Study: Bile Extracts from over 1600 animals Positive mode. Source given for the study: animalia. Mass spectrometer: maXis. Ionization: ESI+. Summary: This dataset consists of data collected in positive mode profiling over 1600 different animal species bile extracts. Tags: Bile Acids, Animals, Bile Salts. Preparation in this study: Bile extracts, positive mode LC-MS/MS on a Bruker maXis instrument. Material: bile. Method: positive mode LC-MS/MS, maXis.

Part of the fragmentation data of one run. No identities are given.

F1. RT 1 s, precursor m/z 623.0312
125.989[5.2], 269.938[4.2], 289.943[8.9], 290.925[4.6],
329.956[4.1], 331.949[10.5], 333.948[4.0], 351.957[9.0],
353.954[4.3], 393.971[22.6], 395.968[4.7], 413.975[12.7],
415.972[16.1], 455.989[18.9], 457.982[5.5], 475.995[23.7],
477.990[42.4], 478.989[5.9], 540.007[100.0], 541.012[12.5],
558.018[31.3], 623.032[91.0]

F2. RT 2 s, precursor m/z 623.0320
287.948[5.4], 289.941[7.4], 290.926[5.3], 309.949[4.6],
331.952[11.8], 333.944[5.9], 351.958[8.9], 352.943[5.0],
353.957[5.3], 373.966[5.1], 393.971[23.6], 413.977[13.2],
415.974[13.3], 455.987[21.9], 457.982[8.3], 475.992[23.6],
477.989[42.8], 478.983[5.5], 540.006[100.0], 541.010[12.2],
558.017[30.5], 623.032[82.6]

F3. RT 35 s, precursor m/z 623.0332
269.937[4.8], 289.940[5.7], 290.927[4.6], 291.939[5.6],
309.952[4.9], 331.955[13.7], 333.952[5.4], 351.962[7.2],
353.954[6.7], 373.960[6.5], 393.972[18.2], 413.974[16.6],
415.972[14.6], 455.988[17.3], 457.981[7.1], 475.991[21.1],
477.989[37.6], 478.975[5.2], 540.006[100.0], 541.009[12.4],
558.016[30.1], 623.031[93.5]

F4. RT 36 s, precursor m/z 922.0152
104.109[3.6], 227.946[3.8], 241.086[3.7], 484.937[4.2],
643.998[4.4], 663.989[4.1], 922.007[100.0]

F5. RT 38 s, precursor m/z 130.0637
103.052[18.9], 104.053[2.9], 128.053[5.4], 130.063[100.0]

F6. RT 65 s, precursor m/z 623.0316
125.990[4.5], 269.937[5.8], 287.950[4.5], 289.941[7.4],
290.926[5.2], 291.937[4.6], 331.948[11.7], 351.961[10.7],
353.956[5.4], 393.970[23.8], 413.975[16.1], 415.973[13.8],
455.987[20.1], 457.981[5.2], 475.993[24.8], 477.989[35.3],
478.991[5.1], 540.005[100.0], 541.008[13.8], 558.018[35.6],
559.019[5.9], 623.030[87.1]

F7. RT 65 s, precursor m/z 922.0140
637.328[2.8], 789.963[2.7], 790.000[4.8], 922.007[100.0]

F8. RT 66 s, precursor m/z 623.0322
168.003[5.4], 269.934[5.6], 289.942[7.9], 292.926[3.9],
331.954[13.8], 349.966[4.5], 351.955[9.9], 353.954[4.9],
373.961[5.3], 393.969[24.7], 413.978[13.1], 415.972[12.1],
455.988[22.4], 457.985[7.2], 475.992[22.8], 477.991[42.1],
478.984[4.7], 540.006[100.0], 541.009[13.2], 558.019[31.7],
559.015[4.0], 623.032[90.0]

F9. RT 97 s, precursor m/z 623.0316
125.990[5.4], 269.935[6.3], 274.934[4.7], 287.947[5.4],
289.939[7.1], 290.924[4.7], 331.953[14.3], 351.962[9.1],
373.964[5.0], 393.971[25.7], 395.964[5.3], 413.976[17.6],
415.973[16.1], 455.987[22.7], 457.981[6.9], 475.991[26.4],
477.991[42.4], 478.984[6.8], 540.005[100.0], 541.003[13.6],
558.015[40.6], 623.033[97.6]

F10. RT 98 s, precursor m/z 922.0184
301.137[2.1], 565.905[2.5], 622.042[2.2], 677.951[3.7],
922.016[100.0]

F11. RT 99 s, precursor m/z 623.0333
125.988[5.7], 269.937[5.4], 287.947[5.4], 289.943[6.0],
329.958[5.0], 331.953[11.5], 349.967[4.5], 351.960[9.4],
353.955[5.0], 373.960[5.2], 393.967[21.6], 395.968[6.5],
413.976[19.0], 415.974[14.2], 455.990[17.8], 457.984[6.8],
475.992[23.6], 477.991[42.5], 540.006[100.0], 541.014[12.1],
558.019[36.0], 623.032[89.4]

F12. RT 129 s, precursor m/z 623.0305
287.947[6.2], 289.943[7.7], 290.925[4.0], 311.946[5.6],
331.950[14.0], 333.947[5.0], 351.957[9.8], 373.964[6.2],
393.970[25.3], 395.965[4.8], 413.977[15.3], 415.972[14.7],
416.951[3.8], 455.984[16.7], 457.988[7.3], 475.994[21.7],
477.988[38.7], 478.994[4.7], 540.006[98.7], 541.009[12.7],
558.016[33.0], 623.033[100.0]

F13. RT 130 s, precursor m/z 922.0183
130.998[2.2], 301.133[2.5], 301.163[2.2], 565.971[2.8],
594.783[2.6], 677.983[3.4], 789.947[2.8], 790.011[3.8],
791.029[2.4], 922.015[100.0]

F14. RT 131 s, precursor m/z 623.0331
287.946[4.7], 289.945[8.9], 290.929[4.8], 311.948[4.1],
329.958[5.3], 331.954[11.5], 351.960[9.3], 353.956[5.6],
393.968[24.5], 395.960[4.6], 413.974[12.5], 415.970[13.5],
455.987[19.6], 457.985[7.1], 475.992[21.2], 477.990[44.2],
478.987[6.9], 540.004[100.0], 541.007[13.6], 558.015[36.4],
559.013[4.4], 623.031[81.0]

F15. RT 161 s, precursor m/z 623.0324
125.988[4.5], 269.936[4.5], 289.943[10.1], 329.958[4.6],
331.953[12.2], 349.965[4.8], 351.961[7.7], 352.946[5.2],
353.957[5.4], 393.968[25.3], 413.978[18.3], 415.972[14.7],
455.985[19.1], 457.980[6.5], 475.994[23.6], 477.987[39.8],
478.982[6.1], 540.007[100.0], 541.007[10.5], 558.015[38.7],
559.013[5.8], 623.030[91.3]

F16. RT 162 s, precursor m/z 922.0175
134.997[2.4], 156.008[3.0], 226.026[2.2], 300.989[3.9],
301.071[72.5], 302.072[12.2], 303.064[2.7], 305.055[2.7],
478.991[2.3], 644.007[2.5], 645.717[2.3], 677.969[4.9],
789.946[2.7], 922.008[100.0]

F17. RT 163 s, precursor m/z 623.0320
287.947[5.1], 289.943[9.2], 311.949[5.7], 329.958[5.4],
331.952[12.2], 351.957[9.4], 352.944[5.0], 373.966[5.6],
393.968[24.6], 395.963[5.2], 413.978[15.9], 415.970[13.9],
455.988[19.1], 457.979[7.2], 475.992[24.9], 477.990[43.5],
478.991[7.0], 540.006[100.0], 541.009[13.5], 558.018[34.4],
559.021[5.2], 623.031[95.2]

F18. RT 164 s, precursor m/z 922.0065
276.853[2.3], 300.998[2.4], 301.074[23.5], 301.141[2.7],
302.080[5.4], 303.047[3.1], 451.492[2.2], 483.996[2.4],
622.031[2.7], 631.729[3.1], 780.778[2.3], 789.967[4.2],
922.016[100.0]

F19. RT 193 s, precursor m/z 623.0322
287.947[4.2], 289.941[7.7], 290.927[5.7], 329.950[4.4],
331.950[12.3], 333.950[4.5], 351.958[7.8], 353.954[6.4],
373.958[5.3], 393.971[22.2], 395.963[5.2], 413.976[15.4],
415.975[13.6], 455.986[20.7], 457.977[8.7], 475.992[20.4],
477.989[37.3], 478.985[4.9], 540.007[100.0], 541.007[11.8],
558.017[28.5], 623.034[87.6]

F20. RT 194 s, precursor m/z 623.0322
125.990[4.9], 287.948[5.1], 289.941[8.0], 329.958[4.6],
331.954[13.8], 349.966[4.5], 351.961[8.6], 353.955[5.2],
373.963[5.3], 393.971[20.3], 395.963[4.9], 413.976[15.6],
415.968[14.5], 455.986[24.6], 457.985[8.4], 475.993[24.5],
477.989[38.5], 478.985[6.1], 540.005[100.0], 541.011[11.4],
558.019[36.3], 623.033[86.3]

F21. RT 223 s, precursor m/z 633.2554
227.111[4.0], 241.097[8.2], 242.108[4.3], 255.112[100.0],
256.115[16.4], 257.124[6.6], 270.093[3.4], 283.108[28.1],
284.109[7.5], 285.080[3.9], 297.125[3.4], 301.119[67.0],
302.052[3.3], 302.118[9.1], 323.108[3.5], 375.089[3.1]

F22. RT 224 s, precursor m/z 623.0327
125.990[6.0], 274.930[4.3], 289.939[5.6], 291.938[4.0],
331.953[11.0], 351.957[10.6], 352.942[4.8], 353.956[4.2],
391.979[4.0], 393.970[22.9], 413.974[12.7], 415.975[13.9],
455.987[18.9], 457.979[6.6], 475.991[18.6], 477.989[33.0],
478.981[4.7], 540.005[100.0], 540.999[10.0], 558.019[28.5],
559.019[4.1], 623.033[84.5]

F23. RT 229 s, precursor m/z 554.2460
148.004[23.4], 218.004[9.1], 249.148[2.8], 333.236[3.8],
381.212[4.1], 399.232[2.9], 470.231[3.3], 498.223[7.4],
499.230[5.3], 500.206[9.0], 518.136[3.2], 518.173[4.6],
518.229[18.2], 519.222[8.8], 534.206[3.0], 534.262[4.4],
536.171[6.0], 536.236[24.8], 537.205[4.7], 538.201[3.2],
552.221[2.8], 554.248[100.0]

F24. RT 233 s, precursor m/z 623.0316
289.940[7.6], 311.946[4.5], 329.956[5.7], 331.951[10.8],
333.945[4.3], 351.958[8.2], 353.957[4.6], 373.966[5.1],
393.972[22.7], 413.979[13.9], 415.973[13.7], 455.985[20.1],
457.977[8.3], 475.995[24.6], 476.996[4.6], 477.989[37.8],
478.979[4.8], 540.007[96.0], 541.008[13.0], 558.017[35.9],
559.020[4.8], 623.031[100.0]

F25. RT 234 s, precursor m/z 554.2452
148.001[42.9], 161.129[8.3], 199.150[8.8], 225.160[7.2],
253.158[7.8], 253.187[16.5], 271.205[23.1], 272.207[11.3],
289.214[8.5], 393.212[7.0], 500.186[8.9], 500.219[13.3],
500.246[10.9], 501.251[8.5], 516.227[8.1], 518.227[18.8],
518.262[40.6], 519.242[14.9], 536.231[36.3], 537.229[15.8],
552.226[12.6], 554.248[100.0]

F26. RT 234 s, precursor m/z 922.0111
189.089[3.6], 256.940[3.7], 311.076[3.3], 374.048[3.5],
392.162[3.6], 423.315[3.3], 478.043[3.3], 489.186[3.6],
519.285[4.1], 554.241[3.3], 560.255[3.3], 568.212[3.5],
576.259[6.4], 677.918[3.5], 739.177[3.8], 789.993[3.4],
795.651[3.3], 855.787[4.2], 922.018[100.0]

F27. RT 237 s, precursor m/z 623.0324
287.948[4.6], 289.941[5.9], 290.926[4.2], 331.951[11.8],
351.958[6.9], 353.954[4.0], 373.964[4.0], 393.969[20.2],
395.967[4.5], 413.977[13.2], 415.972[12.9], 455.984[18.9],
457.986[6.1], 475.993[22.1], 477.991[38.8], 478.986[4.4],
540.006[98.8], 541.007[12.3], 558.018[34.2], 559.017[4.3],
623.031[100.0]

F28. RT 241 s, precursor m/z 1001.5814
201.163[3.3], 337.249[4.2], 450.266[31.4], 451.271[10.7],
462.265[17.3], 463.273[5.6], 468.281[5.0], 480.276[100.0],
481.280[32.2], 482.274[8.2], 498.286[10.4], 516.294[3.4]

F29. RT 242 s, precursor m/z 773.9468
462.266[11.5], 463.269[3.6], 480.276[100.0], 481.279[29.5],
482.278[8.9], 498.287[13.7], 499.289[4.2], 516.298[5.7]

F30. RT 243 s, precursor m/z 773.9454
462.266[11.8], 463.269[3.4], 480.276[100.0], 481.280[29.2],
482.278[8.6], 498.286[11.9], 499.290[3.8], 516.297[5.7]

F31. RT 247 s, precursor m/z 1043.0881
462.267[7.8], 480.277[100.0], 481.281[31.6], 482.280[9.1],
498.288[41.1], 499.292[13.4], 500.294[3.8], 516.298[31.6],
517.299[8.7], 518.296[3.1], 520.271[5.7], 538.280[87.8],
539.283[23.5], 540.281[9.6], 1031.596[4.7]

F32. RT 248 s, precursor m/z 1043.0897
462.266[6.7], 480.277[100.0], 481.281[30.8], 482.275[8.8],
498.286[35.4], 499.290[9.0], 500.293[3.2], 516.299[30.3],
517.301[7.5], 518.299[4.8], 520.273[6.2], 538.281[86.2],
539.219[3.8], 539.281[22.2], 540.283[7.1], 1031.604[6.2]

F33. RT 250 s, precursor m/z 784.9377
337.250[3.6], 462.259[11.4], 463.262[4.7], 480.274[100.0],
481.277[27.8], 482.279[11.3], 498.284[12.0], 502.261[13.7],
503.258[3.1], 516.303[4.1], 520.267[23.0], 521.273[5.1],
538.180[4.5], 538.280[72.6], 539.284[26.9], 540.279[8.3]

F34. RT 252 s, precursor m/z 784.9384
462.264[9.0], 480.276[100.0], 481.278[33.0], 482.277[9.9],
498.287[9.7], 502.257[14.9], 503.260[3.3], 516.294[3.6],
520.267[23.4], 521.274[7.5], 538.277[78.1], 539.283[27.8],
540.278[6.1]

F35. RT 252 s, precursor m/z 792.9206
201.163[4.6], 255.206[4.0], 309.256[3.8], 337.249[3.4],
462.265[9.1], 463.270[3.5], 480.178[6.2], 480.276[100.0],
481.280[30.8], 482.286[8.1], 498.290[3.1], 518.229[8.9],
536.234[3.5], 538.282[11.4]

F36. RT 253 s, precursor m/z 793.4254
255.208[3.4], 462.265[12.5], 463.271[3.1], 480.278[100.0],
481.283[26.6], 482.274[8.0], 498.284[5.9], 518.202[3.6],
520.267[3.7], 538.282[11.8]

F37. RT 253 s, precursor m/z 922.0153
170.078[1.5], 201.154[1.8], 254.102[16.4], 255.105[1.2],
343.131[1.5], 375.148[1.5], 428.159[1.2], 464.278[1.3],
480.283[6.5], 481.255[1.6], 481.285[3.2], 677.991[1.4],
789.964[2.3], 922.016[100.0]

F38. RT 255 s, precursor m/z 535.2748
126.021[10.3], 135.115[5.8], 148.003[30.5], 161.134[10.5],
175.145[7.2], 201.163[13.9], 202.166[5.0], 215.178[5.9],
224.054[7.8], 255.205[5.3], 309.255[5.9], 337.250[10.7],
462.266[11.3], 480.276[67.8], 481.277[16.3], 482.279[6.3],
484.246[5.5], 502.259[100.0], 503.260[10.4], 518.224[39.6],
519.233[12.8], 520.269[28.5]

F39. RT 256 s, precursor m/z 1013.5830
337.254[3.4], 462.270[7.9], 463.267[3.3], 480.276[100.0],
481.279[29.9], 482.273[7.0], 498.287[11.2], 499.280[3.9]

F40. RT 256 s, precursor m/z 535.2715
126.020[5.2], 148.002[26.0], 149.129[4.0], 161.131[4.3],
175.147[4.2], 189.165[4.5], 201.160[18.6], 224.057[5.8],
255.210[9.1], 309.252[6.0], 337.250[6.1], 462.268[12.3],
463.261[5.0], 480.278[63.1], 481.282[22.4], 482.278[5.6],
484.244[4.4], 502.259[100.0], 503.255[8.8], 518.227[35.2],
519.228[11.7], 520.270[32.4]

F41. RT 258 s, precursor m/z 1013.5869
462.267[12.3], 480.275[100.0], 481.282[24.3], 482.279[6.1],
498.291[13.5], 516.293[3.7]

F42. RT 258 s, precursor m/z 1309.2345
461.271[9.9], 462.272[7.7], 480.275[84.3], 481.283[33.7],
482.286[13.4], 498.288[61.3], 499.286[30.4], 505.317[6.8],
516.300[100.0], 517.313[25.2], 518.279[8.0], 518.306[10.1],
520.256[8.3], 538.283[42.4], 539.283[21.2], 1013.585[10.2],
1014.596[7.2], 1031.601[18.4], 1032.591[9.1], 1035.556[6.9],
1053.559[11.2], 1054.589[12.1]

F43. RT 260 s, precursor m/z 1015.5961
462.267[5.9], 464.281[100.0], 465.285[31.5], 466.283[9.6],
478.263[8.2], 480.277[22.2], 481.280[6.6], 482.291[14.5],
483.298[3.6], 522.284[5.9]

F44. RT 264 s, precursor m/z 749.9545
339.268[3.6], 464.281[100.0], 465.284[29.3], 466.283[8.9],
482.291[12.1], 483.295[3.8]

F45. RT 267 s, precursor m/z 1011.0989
464.282[100.0], 465.283[30.2], 466.283[10.7], 478.261[4.5],
480.276[13.0], 481.280[3.0], 482.291[41.1], 483.298[15.0],
484.297[3.4], 498.289[4.6], 500.301[17.1], 501.305[4.2],
504.275[7.3], 516.298[3.2], 522.286[52.6], 523.289[14.7],
524.286[5.0], 999.603[6.7], 1000.603[4.7]

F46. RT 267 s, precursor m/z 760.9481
148.004[3.5], 339.268[3.1], 464.280[100.0], 465.285[30.1],
466.281[10.3], 480.280[9.5], 482.296[16.5], 486.264[19.5],
487.270[7.1], 504.276[25.6], 505.278[7.1], 522.286[52.7],
523.290[16.9], 524.286[4.8]

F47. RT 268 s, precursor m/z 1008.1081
464.282[100.0], 465.286[31.0], 466.282[12.4], 467.287[5.2],
468.285[3.0], 478.263[3.9], 480.277[8.5], 482.294[43.8],
483.298[12.9], 484.295[4.3], 498.284[3.3], 500.301[18.3],
501.308[5.3], 504.275[5.0], 522.286[52.3], 523.289[14.3],
524.288[3.9], 999.608[7.5], 1000.605[5.0]

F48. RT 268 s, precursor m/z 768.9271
126.020[3.1], 201.160[4.1], 208.059[3.0], 321.261[3.3],
339.267[6.0], 464.281[100.0], 465.284[28.1], 466.278[9.9],
482.292[9.1], 486.271[3.4], 502.233[6.7], 504.280[4.6],
522.286[12.0]

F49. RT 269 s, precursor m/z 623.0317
287.947[5.3], 289.941[6.8], 329.954[3.5], 331.952[9.6],
333.951[3.8], 351.957[7.6], 353.954[4.0], 391.978[3.5],
393.970[19.4], 395.963[4.4], 413.975[12.6], 415.973[13.2],
455.987[18.0], 457.978[5.6], 475.991[19.1], 477.988[38.6],
478.987[4.9], 540.006[100.0], 541.011[11.7], 558.018[32.2],
559.016[4.2], 623.031[99.1]

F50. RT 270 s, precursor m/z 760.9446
464.281[100.0], 465.285[33.9], 466.283[10.1], 480.278[5.1],
482.289[13.7], 483.295[4.3], 486.263[23.1], 487.268[6.9],
504.274[28.7], 505.273[8.4], 522.285[60.6], 523.290[16.0],
524.286[5.7]

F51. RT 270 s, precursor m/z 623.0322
269.937[4.3], 287.945[4.2], 289.942[6.4], 291.939[5.4],
331.951[10.7], 333.949[4.7], 351.960[10.5], 353.955[5.8],
393.969[20.3], 395.962[4.1], 413.976[16.1], 415.971[13.7],
455.988[21.1], 457.981[7.5], 475.994[22.7], 477.991[39.7],
478.990[4.5], 540.006[100.0], 541.011[12.0], 558.018[34.3],
559.023[4.4], 623.032[99.1]

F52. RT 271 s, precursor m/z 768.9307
201.155[3.1], 339.262[4.2], 464.279[100.0], 465.283[27.6],
466.279[8.0], 482.289[6.9], 483.290[3.7], 486.261[6.9],
502.228[7.6], 504.272[7.0], 522.288[15.9], 523.292[4.0]

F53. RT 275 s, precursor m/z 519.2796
126.021[6.9], 148.002[49.7], 149.133[6.1], 161.133[5.8],
175.148[11.3], 201.163[26.6], 208.062[9.8], 215.179[9.5],
302.141[5.9], 321.257[8.9], 339.268[18.8], 340.265[6.0],
382.209[5.2], 464.281[82.9], 465.285[35.4], 466.282[10.3],
480.275[9.4], 486.265[100.0], 487.264[11.6], 502.230[41.4],
503.234[17.0], 504.274[29.4]

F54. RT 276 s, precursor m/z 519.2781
126.020[12.1], 148.003[64.5], 149.129[5.3], 161.131[6.7],
175.150[13.1], 201.161[17.4], 208.063[12.8], 215.178[12.6],
288.125[6.6], 302.140[5.7], 339.266[21.7], 340.269[5.7],
361.246[5.2], 464.282[88.2], 465.285[30.6], 466.282[9.9],
480.275[9.2], 486.265[100.0], 487.265[9.7], 502.230[51.2],
503.230[12.6], 504.266[21.9]

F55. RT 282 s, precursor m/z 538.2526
148.003[3.1], 159.116[1.6], 177.162[1.4], 185.132[1.3],
194.042[1.7], 201.163[1.4], 213.157[1.3], 218.012[1.4],
253.191[1.3], 265.169[1.9], 502.161[1.4], 502.237[9.0],
503.260[3.3], 504.232[2.5], 520.165[4.5], 520.239[23.4],
521.149[1.5], 521.237[8.1], 521.306[1.2], 522.241[3.0],
536.232[1.4], 538.249[100.0]

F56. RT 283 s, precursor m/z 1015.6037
464.282[100.0], 465.283[30.1], 466.283[11.8], 478.260[3.6],
480.281[23.8], 481.279[7.4], 482.289[39.1], 483.300[11.4],
498.286[8.7], 499.290[3.4], 500.302[17.1], 501.301[4.3],
504.288[3.3], 516.297[6.4], 522.288[29.0], 523.288[14.3],
524.282[4.2], 999.602[3.6], 1000.608[3.1]

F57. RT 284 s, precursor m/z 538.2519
95.087[1.6], 148.003[8.1], 172.130[1.6], 199.146[2.1],
335.237[1.6], 353.249[1.9], 354.252[2.7], 440.326[2.0],
478.243[1.8], 478.272[2.3], 501.216[1.7], 502.168[2.5],
502.240[10.8], 503.224[2.3], 503.254[3.8], 504.277[2.2],
518.201[1.7], 520.144[2.2], 520.240[16.2], 521.241[5.3],
522.252[1.8], 538.250[100.0]

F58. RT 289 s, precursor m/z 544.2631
134.042[3.3], 135.077[7.4], 157.108[3.1], 183.087[3.1],
201.170[3.3], 203.159[3.6], 225.062[3.2], 244.220[3.2],
270.153[3.4], 290.263[3.8], 300.134[3.1], 352.166[4.5],
369.296[4.2], 395.322[3.4], 480.464[3.2], 502.230[3.3],
526.258[10.3], 527.239[3.4], 538.218[6.6], 538.266[3.2],
542.250[7.2], 544.263[100.0]

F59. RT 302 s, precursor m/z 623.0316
269.934[4.7], 289.944[5.6], 290.929[4.8], 291.939[4.5],
331.952[14.6], 333.951[5.5], 351.959[10.3], 373.966[4.5],
393.968[26.7], 395.962[5.9], 413.977[10.3], 415.969[15.4],
455.988[17.1], 457.979[7.1], 475.996[26.0], 477.989[41.7],
478.988[4.6], 540.005[97.5], 541.009[12.7], 558.017[31.0],
559.029[6.0], 623.031[100.0]

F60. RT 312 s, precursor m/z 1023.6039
126.022[8.8], 161.131[3.3], 199.146[4.5], 319.242[3.6],
337.250[10.9], 338.256[4.7], 382.205[11.4], 460.251[8.3],
462.157[5.7], 462.264[100.0], 463.269[31.6], 464.271[10.4],
465.279[3.5], 480.280[8.1], 502.267[3.1], 556.274[4.8]

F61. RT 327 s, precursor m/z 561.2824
142.937[100.0], 144.934[3.7], 148.001[8.2], 160.951[3.1],
184.073[3.6], 441.334[11.7], 442.334[6.4], 528.302[11.3],
561.276[11.7]

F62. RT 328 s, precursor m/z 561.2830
142.937[100.0], 143.936[3.1], 144.929[4.3], 148.005[8.1],
160.946[3.4], 262.890[3.5], 441.334[14.6], 442.336[4.2],
526.302[4.0], 528.268[3.9], 528.312[5.4], 561.283[13.0]

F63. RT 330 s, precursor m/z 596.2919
383.321[3.0], 441.330[5.2], 519.226[4.2], 537.261[7.4],
555.178[4.0], 555.265[46.5], 556.270[11.5], 573.277[100.0],
574.191[3.3], 574.277[29.3], 575.272[10.2], 576.283[3.2],
591.295[15.3]
